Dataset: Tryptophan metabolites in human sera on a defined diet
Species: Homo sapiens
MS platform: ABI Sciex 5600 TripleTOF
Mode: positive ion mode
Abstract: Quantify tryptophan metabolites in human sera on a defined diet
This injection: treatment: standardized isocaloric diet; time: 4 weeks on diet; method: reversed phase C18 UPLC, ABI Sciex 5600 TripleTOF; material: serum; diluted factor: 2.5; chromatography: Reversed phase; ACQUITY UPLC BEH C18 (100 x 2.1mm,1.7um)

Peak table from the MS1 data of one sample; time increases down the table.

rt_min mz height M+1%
9.47 135.129 1.4e2 -
9.47 274.119 1.4e2 -
9.47 355.113 1.4e2 -
9.47 141.082 1.1e2 -
9.47 86.103 7.5e1 -
9.51 261.160 1.9e2 -
9.51 305.192 1.5e2 -
9.51 258.916 8.1e1 -
9.51 83.945 7.1e1 -
9.55 122.107 7.3e2 -
9.55 387.250 7.3e2 -
9.55 335.165 6.1e2 -
9.55 115.974 5.8e2 -
9.55 149.038 4.4e2 -
9.55 186.976 4.4e2 -
9.55 99.977 3.7e2 -
9.55 292.222 3.6e2 -
9.55 249.137 3.5e2 -
9.55 235.158 3.3e2 -
9.55 114.981 3.3e2 -
9.55 195.159 3.2e2 -
9.55 207.120 3.0e2 -
9.55 210.172 2.8e2 -
9.55 203.074 2.4e2 -
9.55 291.191 2.4e2 -
9.55 293.208 2.3e2 -
9.55 197.175 2.3e2 -
9.55 138.992 2.2e2 -
9.55 142.980 2.2e2 -
9.55 199.116 2.1e2 -
9.55 156.981 2.0e2 -
9.55 175.994 1.9e2 -
9.55 311.184 1.9e2 -
9.55 172.010 1.8e2 -
9.55 155.094 1.6e2 -
9.55 323.184 1.6e2 -
9.55 157.982 1.6e2 -
9.55 101.972 1.6e2 -
9.55 132.016 1.6e2 -
9.55 223.194 1.5e2 -
